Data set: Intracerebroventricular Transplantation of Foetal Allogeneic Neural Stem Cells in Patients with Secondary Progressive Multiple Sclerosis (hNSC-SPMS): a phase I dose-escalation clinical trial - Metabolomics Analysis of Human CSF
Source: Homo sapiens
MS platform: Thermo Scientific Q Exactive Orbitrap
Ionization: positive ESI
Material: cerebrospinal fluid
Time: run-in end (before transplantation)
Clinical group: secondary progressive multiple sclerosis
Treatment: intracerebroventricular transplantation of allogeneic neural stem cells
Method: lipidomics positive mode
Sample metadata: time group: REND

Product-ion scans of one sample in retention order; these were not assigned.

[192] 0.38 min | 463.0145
strong (>30%): 128.9535 135.0030
medium (5-30%): 62.9827 91.0579 104.9927 167.0550 223.0642 225.0441 299.0611 419.9074

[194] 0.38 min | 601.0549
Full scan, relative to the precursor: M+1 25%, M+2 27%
strong (>30%): 128.9538 191.0400 191.0774 295.0250
medium (5-30%): 63.0386 100.9182 148.1594 435.7956

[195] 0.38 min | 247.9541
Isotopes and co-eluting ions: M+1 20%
strong (>30%): 82.9455 104.9925 105.9960
medium (5-30%): 62.9826 102.0703 133.9464

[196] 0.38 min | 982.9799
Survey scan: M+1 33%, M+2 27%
strong (>30%): 128.9530 244.9543 268.9987 292.9595 471.3362
medium (5-30%): 186.9959 237.0309 312.8956 446.9356 456.6701

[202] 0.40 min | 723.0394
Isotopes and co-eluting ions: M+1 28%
strong (>30%): 104.9926 128.9539 144.9853 186.9952 226.9874 268.9981
medium (5-30%): 61.9972 216.9322 274.2751 559.7968

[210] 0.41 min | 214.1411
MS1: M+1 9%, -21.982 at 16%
strong (>30%): 214.1414
weak (<5%): 54.2847 55.8636 56.6486 99.2192 158.2946 197.7510

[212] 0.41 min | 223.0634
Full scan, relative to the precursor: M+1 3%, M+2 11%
strong (>30%): 80.9485 82.9456 223.0634
medium (5-30%): 91.0577 104.9928 207.0329
weak (<5%): 73.0476

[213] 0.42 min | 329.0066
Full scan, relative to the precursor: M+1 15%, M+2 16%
strong (>30%): 104.9927
medium (5-30%): 78.9563 82.9454 128.9536 247.0039
weak (<5%): 186.9952

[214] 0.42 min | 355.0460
strong (>30%): 128.9536 191.0402 191.0766
medium (5-30%): 62.9826 91.0578 97.9951 199.2316 282.2645 285.0090 303.0492

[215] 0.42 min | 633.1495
strong (>30%): 104.9928 128.9539 244.9539 633.1439
medium (5-30%): 99.0272 110.1186 164.9983 186.9955 240.1208 268.9151

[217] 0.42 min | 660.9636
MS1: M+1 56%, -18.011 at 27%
strong (>30%): 53.0732 128.9539 207.0102 250.9499 335.0670 368.8413

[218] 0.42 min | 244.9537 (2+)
strong (>30%): 80.9485 104.9927

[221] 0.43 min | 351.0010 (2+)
strong (>30%): 104.9927 128.9536 186.9953

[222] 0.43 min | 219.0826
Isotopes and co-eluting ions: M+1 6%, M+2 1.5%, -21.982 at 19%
strong (>30%): 159.0504 219.0828
medium (5-30%): 62.9825 73.9026 78.9565 86.9936 116.9863 177.0608
weak (<5%): 97.9902 134.9965

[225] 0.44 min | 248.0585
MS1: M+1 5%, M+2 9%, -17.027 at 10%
strong (>30%): 82.9455 104.9926 225.0429
medium (5-30%): 105.9959 194.9348

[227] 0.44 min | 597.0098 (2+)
strong (>30%): 104.9927 186.9954 268.9981
medium (5-30%): 128.9537
weak (<5%): 292.9605

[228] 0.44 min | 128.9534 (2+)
strong (>30%): 128.9536
medium (5-30%): 62.9826

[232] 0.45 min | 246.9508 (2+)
strong (>30%): 82.9456 104.9927

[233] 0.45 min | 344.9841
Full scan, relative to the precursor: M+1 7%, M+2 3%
strong (>30%): 104.9927
medium (5-30%): 62.9825 103.9781 128.9534 262.9823 272.7475

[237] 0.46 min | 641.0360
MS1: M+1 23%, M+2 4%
strong (>30%): 62.9825 86.0023 104.9927 115.9138 164.9199 186.9958 226.9876 426.6926 479.8604 503.0120

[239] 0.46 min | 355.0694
strong (>30%): 91.0579 128.9536 191.0400 191.0764 285.0100
medium (5-30%): 115.9458 228.0338 273.8667 275.0147 355.0686

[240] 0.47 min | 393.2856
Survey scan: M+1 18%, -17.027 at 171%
strong (>30%): 376.2589
medium (5-30%): 64.9781 69.0257 128.9534

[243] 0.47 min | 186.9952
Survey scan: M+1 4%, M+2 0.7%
strong (>30%): 104.9927

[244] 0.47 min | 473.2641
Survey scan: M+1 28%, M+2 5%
strong (>30%): 59.0613

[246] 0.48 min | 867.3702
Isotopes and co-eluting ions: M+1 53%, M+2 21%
strong (>30%): 453.1674
medium (5-30%): 128.9538 292.9579

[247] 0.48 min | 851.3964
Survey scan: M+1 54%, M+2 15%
strong (>30%): 437.1934

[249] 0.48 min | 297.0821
strong (>30%): 227.5604 283.0302
medium (5-30%): 55.5678 90.6161 174.3371

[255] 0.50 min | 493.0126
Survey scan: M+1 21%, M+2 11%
strong (>30%): 104.9928 247.0034
medium (5-30%): 82.9456 108.9030 128.9532 186.9957 192.8058 246.9513 298.1487 459.0620

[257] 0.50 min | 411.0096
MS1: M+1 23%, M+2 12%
strong (>30%): 104.9927 247.0041
medium (5-30%): 121.1529 137.0058 213.2189
weak (<5%): 141.1274

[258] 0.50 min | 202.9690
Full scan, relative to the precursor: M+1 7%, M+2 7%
strong (>30%): 62.9826 119.0192 137.0296
medium (5-30%): 64.0869 120.9665 161.0658 179.0763 192.9988

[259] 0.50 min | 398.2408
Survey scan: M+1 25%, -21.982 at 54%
strong (>30%): 398.2413
medium (5-30%): 50.0492 77.0362 78.9783 84.1029 115.8738 120.0889 168.9028 297.2404 374.2969

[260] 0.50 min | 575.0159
strong (>30%): 104.9928 186.9947 247.0031 329.0077
medium (5-30%): 53.9346 62.9779 128.9539

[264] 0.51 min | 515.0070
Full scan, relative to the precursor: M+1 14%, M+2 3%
strong (>30%): 104.9927 186.9953 268.9982
medium (5-30%): 128.9537

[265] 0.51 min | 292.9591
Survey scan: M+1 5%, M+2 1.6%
strong (>30%): 128.9536

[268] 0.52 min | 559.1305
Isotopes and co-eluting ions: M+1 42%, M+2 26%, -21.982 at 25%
strong (>30%): 62.9827 226.9865 269.0001 559.1306
medium (5-30%): 101.8691 186.9949 271.3101 281.3168 333.2489 518.4613

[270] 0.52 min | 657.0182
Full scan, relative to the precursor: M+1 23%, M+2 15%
strong (>30%): 104.9926 180.9670 186.9955 247.0041 268.9979 329.0070 615.9681
medium (5-30%): 120.9084 134.1734

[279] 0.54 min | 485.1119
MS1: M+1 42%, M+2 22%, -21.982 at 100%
strong (>30%): 485.1118
medium (5-30%): 53.6503 94.6462 271.4746 416.0392

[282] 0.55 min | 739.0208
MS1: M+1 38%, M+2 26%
strong (>30%): 52.8948 104.9931 128.9532 247.0048 290.2893 329.0062 518.4215

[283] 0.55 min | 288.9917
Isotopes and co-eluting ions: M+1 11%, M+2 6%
strong (>30%): 64.9782 104.9927
medium (5-30%): 70.8919 112.8607 202.2086

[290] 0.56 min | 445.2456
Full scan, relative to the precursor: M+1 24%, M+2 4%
strong (>30%): 59.0613

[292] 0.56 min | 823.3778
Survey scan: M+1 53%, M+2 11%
strong (>30%): 437.1934
weak (<5%): 562.2454 742.3224

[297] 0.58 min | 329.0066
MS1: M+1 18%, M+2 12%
strong (>30%): 104.9927
medium (5-30%): 247.0041

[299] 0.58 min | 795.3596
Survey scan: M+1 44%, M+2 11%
strong (>30%): 409.1742

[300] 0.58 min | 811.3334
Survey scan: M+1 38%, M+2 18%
strong (>30%): 425.1490
medium (5-30%): 181.8944 395.9751 453.4583

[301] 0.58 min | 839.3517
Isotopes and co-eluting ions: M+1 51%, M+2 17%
strong (>30%): 453.1686
medium (5-30%): 391.3128 403.2019 407.1741 826.5773

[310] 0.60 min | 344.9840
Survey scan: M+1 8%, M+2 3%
strong (>30%): 104.9927
medium (5-30%): 198.9891 261.0303 262.9801
weak (<5%): 182.9876 241.8882 277.9778 301.1727

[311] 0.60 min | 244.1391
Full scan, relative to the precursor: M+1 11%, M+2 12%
strong (>30%): 119.0192 137.0295 142.0349 160.0455 161.0659 179.0765
medium (5-30%): 101.0091
weak (<5%): 184.0820

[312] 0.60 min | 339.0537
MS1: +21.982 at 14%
strong (>30%): 54.7734 61.7173 75.6021 90.3139 100.8614 139.1897 257.4385 334.0499 339.0533

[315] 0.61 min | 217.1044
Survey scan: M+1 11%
strong (>30%): 217.1043
medium (5-30%): 54.9232 56.9686 75.0453

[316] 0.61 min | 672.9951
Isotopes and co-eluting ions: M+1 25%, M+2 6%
strong (>30%): 50.0661 57.5044 60.5188 61.4474 61.5796 72.6582 77.4268 115.7028 119.0842 245.0068

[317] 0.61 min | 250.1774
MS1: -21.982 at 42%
strong (>30%): 57.2846 66.0116 82.7716 89.3534 107.3356 121.5815 131.3815 146.2322 224.8863 250.1784

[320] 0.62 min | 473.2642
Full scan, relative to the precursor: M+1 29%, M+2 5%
strong (>30%): 59.0613

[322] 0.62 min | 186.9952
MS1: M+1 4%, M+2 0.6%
strong (>30%): 104.9927

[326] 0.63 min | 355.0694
strong (>30%): 91.0580 285.0110
medium (5-30%): 73.0477 128.9538 141.0304 355.0728

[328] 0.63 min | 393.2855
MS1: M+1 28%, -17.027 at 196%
strong (>30%): 376.2588
medium (5-30%): 103.9501 117.9987 139.1466 160.9912

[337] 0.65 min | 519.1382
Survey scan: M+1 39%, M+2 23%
strong (>30%): 119.9544 167.0555 219.2294 479.9813

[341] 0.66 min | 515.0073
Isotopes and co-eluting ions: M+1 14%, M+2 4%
strong (>30%): 104.9927 186.9953 268.9979
weak (<5%): 91.3683 474.6489

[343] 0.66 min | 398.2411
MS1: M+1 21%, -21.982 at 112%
strong (>30%): 398.2409
weak (<5%): 50.3808 55.6145 71.3832 73.7840 84.8060 96.4632 100.9045

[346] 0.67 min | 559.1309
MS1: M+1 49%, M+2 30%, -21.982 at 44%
strong (>30%): 396.7997 398.2718 559.1268
medium (5-30%): 281.2371 320.3215 366.3392

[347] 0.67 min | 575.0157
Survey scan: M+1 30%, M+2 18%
strong (>30%): 104.9930 247.0046 329.0073
medium (5-30%): 50.9375 66.0088 72.9784 194.9215 220.9530 471.6848

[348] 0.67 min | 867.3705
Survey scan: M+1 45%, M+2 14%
strong (>30%): 66.8827 183.0894 196.1287 296.2505 301.7093 453.1648 857.3138

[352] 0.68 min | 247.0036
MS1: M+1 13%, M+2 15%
strong (>30%): 104.9927

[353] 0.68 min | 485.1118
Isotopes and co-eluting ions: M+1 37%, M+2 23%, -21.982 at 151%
strong (>30%): 85.8985 190.2018 224.8694 282.9272 441.8575 485.1130

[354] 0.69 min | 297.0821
strong (>30%): 283.0310
medium (5-30%): 91.0583 161.8968 242.9494

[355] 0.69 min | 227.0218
strong (>30%): 62.9826 144.0322
medium (5-30%): 121.0168 134.0675 139.0272 162.0421 163.0631 181.0744 227.0205

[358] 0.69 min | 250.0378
strong (>30%): 59.0151 63.9456 81.0344 103.9791 105.9464 227.0216 227.0417 229.0024

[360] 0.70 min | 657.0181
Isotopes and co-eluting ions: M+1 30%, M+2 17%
strong (>30%): 61.0578 68.9082 84.1038 104.9928 128.9536 163.8891 247.0037 356.7445 403.7622

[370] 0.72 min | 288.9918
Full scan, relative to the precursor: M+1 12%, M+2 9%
strong (>30%): 64.9782 104.9926 206.9889
medium (5-30%): 98.8768 238.0882

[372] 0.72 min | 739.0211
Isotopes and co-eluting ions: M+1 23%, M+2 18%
strong (>30%): 57.9442 91.9885 107.0670 141.9479 300.3503 442.9316

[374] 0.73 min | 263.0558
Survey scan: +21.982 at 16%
strong (>30%): 104.9928 119.0192 161.0659 179.0759 263.0553
medium (5-30%): 102.8965 115.1345 137.0295

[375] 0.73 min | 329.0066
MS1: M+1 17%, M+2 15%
strong (>30%): 104.9928
medium (5-30%): 247.0033

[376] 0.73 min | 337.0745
strong (>30%): 337.0746
weak (<5%): 68.4871 92.7606 132.9146 141.3649 155.3348

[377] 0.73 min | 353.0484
strong (>30%): 128.9538
medium (5-30%): 50.0972 67.1411 67.5653 74.6715 82.5848 89.4221 136.9229

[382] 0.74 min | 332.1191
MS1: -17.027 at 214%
strong (>30%): 190.9112 223.0631 248.0115 249.8723 299.0610

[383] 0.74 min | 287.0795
strong (>30%): 62.9826 204.9932 227.0217 227.0409 229.0011 247.0119
medium (5-30%): 100.8656 176.1789 246.0535

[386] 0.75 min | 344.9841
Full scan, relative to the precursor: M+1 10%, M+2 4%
strong (>30%): 104.9927
medium (5-30%): 108.0805 261.0309 262.9814
weak (<5%): 263.1935

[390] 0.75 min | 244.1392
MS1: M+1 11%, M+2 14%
strong (>30%): 119.0192 137.0296 142.0349 161.0659 179.0763
medium (5-30%): 101.0091 160.0456
weak (<5%): 184.0820

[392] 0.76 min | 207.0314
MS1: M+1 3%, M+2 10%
strong (>30%): 142.0359 143.0367 182.9639
medium (5-30%): 196.8654

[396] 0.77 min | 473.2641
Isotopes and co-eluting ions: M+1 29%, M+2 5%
strong (>30%): 59.0613

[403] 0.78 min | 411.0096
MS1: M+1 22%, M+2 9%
strong (>30%): 104.9927 247.0037
medium (5-30%): 82.0337 116.8695 322.9293

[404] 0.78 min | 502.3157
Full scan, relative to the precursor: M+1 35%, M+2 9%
strong (>30%): 88.1127
medium (5-30%): 122.9201 287.1025 371.3789

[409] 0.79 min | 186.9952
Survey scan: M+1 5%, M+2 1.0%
strong (>30%): 104.9927

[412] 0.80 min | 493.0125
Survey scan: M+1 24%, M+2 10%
strong (>30%): 104.9928 247.0039
medium (5-30%): 70.0936 71.9535 155.1642 186.9954 204.9934

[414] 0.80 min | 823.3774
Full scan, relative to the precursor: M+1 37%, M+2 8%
strong (>30%): 74.8367 104.1243 153.9220 384.5183 437.1951

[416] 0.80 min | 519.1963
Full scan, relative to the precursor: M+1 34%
strong (>30%): 437.1915
medium (5-30%): 178.1625 254.7215 298.1673 372.4500 411.4161 455.1982

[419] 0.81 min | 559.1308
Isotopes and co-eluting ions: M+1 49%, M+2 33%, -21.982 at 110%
strong (>30%): 93.1108 154.0966 304.3195 444.3355 559.1311

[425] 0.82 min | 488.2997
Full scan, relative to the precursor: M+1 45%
strong (>30%): 74.0972 119.0857 328.8466
medium (5-30%): 58.9836

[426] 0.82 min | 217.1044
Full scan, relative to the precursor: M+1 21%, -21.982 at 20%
strong (>30%): 217.1045
medium (5-30%): 56.5910 83.4059 84.8855 94.0541 103.7762

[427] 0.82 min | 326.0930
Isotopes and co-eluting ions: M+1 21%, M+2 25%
strong (>30%): 261.0301
medium (5-30%): 79.8178 80.7073 146.2652 309.3688 310.7765

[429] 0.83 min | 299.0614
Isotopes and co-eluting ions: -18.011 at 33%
strong (>30%): 299.0614
medium (5-30%): 281.0514 283.0297 285.0281
weak (<5%): 91.0581 187.8318

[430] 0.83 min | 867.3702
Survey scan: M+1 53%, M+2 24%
strong (>30%): 453.1673
medium (5-30%): 123.9974 133.1767 342.1836 557.7298 776.0514

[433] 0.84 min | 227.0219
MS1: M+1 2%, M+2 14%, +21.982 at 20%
strong (>30%): 62.9826 121.0165 139.0273 144.0321 162.0427 163.0632 181.0748 227.0214
medium (5-30%): 55.9082 111.9082

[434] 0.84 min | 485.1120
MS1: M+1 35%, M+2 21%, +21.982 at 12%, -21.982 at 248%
strong (>30%): 97.0434 136.9881 280.2997 485.1086

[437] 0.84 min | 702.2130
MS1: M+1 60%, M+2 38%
strong (>30%): 291.2340 309.3446 397.4733 410.6677 478.3624 589.4589 620.5499

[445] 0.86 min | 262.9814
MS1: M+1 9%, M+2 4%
strong (>30%): 104.9926 119.0192 137.0288 161.0657 179.0766
medium (5-30%): 77.0286 137.0201 147.1091 149.9817 179.0392

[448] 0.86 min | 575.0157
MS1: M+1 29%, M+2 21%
strong (>30%): 68.1688 69.6101 71.4057 73.4323 82.8304 104.9935 112.3890 247.0035 325.5257

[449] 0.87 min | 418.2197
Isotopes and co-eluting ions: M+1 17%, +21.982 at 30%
strong (>30%): 97.9529 119.0857 120.0893 191.1069

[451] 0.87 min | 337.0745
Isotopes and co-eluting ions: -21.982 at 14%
strong (>30%): 337.0747
medium (5-30%): 105.9734 152.0060 186.9697 192.2441 239.1924 248.9391
weak (<5%): 60.9660

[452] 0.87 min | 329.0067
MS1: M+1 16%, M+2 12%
strong (>30%): 104.9927
medium (5-30%): 247.0034

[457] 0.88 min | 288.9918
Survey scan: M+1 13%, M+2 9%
strong (>30%): 64.9782 104.9925
medium (5-30%): 59.0369 60.1097 71.4870 79.6314 88.1393 99.3908 121.6559

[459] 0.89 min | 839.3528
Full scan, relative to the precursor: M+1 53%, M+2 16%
strong (>30%): 66.0299 66.0455 103.9739 104.8667 128.0530 213.0363 274.2968 453.1652

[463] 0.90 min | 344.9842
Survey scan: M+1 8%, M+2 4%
strong (>30%): 104.9927
medium (5-30%): 176.0942 261.0303 262.9806
weak (<5%): 55.9618

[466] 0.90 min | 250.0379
strong (>30%): 53.5855 62.0448 65.5361 67.5471 67.6356 93.2129 113.9749 178.5483 182.4584 229.0018

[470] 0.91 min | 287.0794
strong (>30%): 104.9929 204.9928 227.0213 247.0116
medium (5-30%): 52.9183 105.9354

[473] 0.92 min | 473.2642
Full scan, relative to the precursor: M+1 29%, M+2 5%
strong (>30%): 59.0613

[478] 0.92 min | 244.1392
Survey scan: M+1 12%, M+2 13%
strong (>30%): 119.0192 137.0296 142.0350 160.0455 161.0659 179.0763
medium (5-30%): 101.0092 184.0820

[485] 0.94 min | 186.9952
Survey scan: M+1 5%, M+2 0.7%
strong (>30%): 104.9927

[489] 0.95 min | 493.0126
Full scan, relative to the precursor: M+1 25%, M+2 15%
strong (>30%): 104.9929 247.0037
medium (5-30%): 54.0219 57.9043 83.8846 338.8855

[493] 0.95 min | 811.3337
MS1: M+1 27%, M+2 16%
strong (>30%): 136.1150 284.2402 383.0381 404.0766 425.1465 612.5807

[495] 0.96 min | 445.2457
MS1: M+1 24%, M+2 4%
strong (>30%): 59.0613

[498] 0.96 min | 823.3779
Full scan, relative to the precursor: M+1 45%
strong (>30%): 437.1923
medium (5-30%): 60.3234 75.6824 94.7059 97.3714 372.3326 752.0749

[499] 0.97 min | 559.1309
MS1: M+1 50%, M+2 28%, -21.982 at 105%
strong (>30%): 55.2956 68.8192 69.6385 100.6189 122.4846 172.2831 328.3683 346.5820 404.3555 559.1302

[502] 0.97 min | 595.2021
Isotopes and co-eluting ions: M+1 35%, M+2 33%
strong (>30%): 59.0612 185.1745 194.0361 299.0967 302.0378 359.7853

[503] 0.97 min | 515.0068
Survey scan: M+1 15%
strong (>30%): 72.8844 104.9924 186.9953 220.8915

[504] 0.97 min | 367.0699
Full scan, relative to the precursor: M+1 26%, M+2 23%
strong (>30%): 52.5108 68.6946 76.9501 82.3660 89.8269 92.1998 114.9322 159.7783

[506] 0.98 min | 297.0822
strong (>30%): 281.0517 283.0298
medium (5-30%): 73.0475 90.8872 91.0580 97.0622 97.8983 217.7854 225.0426 266.9973

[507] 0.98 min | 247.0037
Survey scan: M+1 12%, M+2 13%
strong (>30%): 104.9927

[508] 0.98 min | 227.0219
strong (>30%): 62.9827 121.0167 139.0271 144.0322 162.0429 163.0635
medium (5-30%): 51.9720 63.0930 181.0734 227.0208
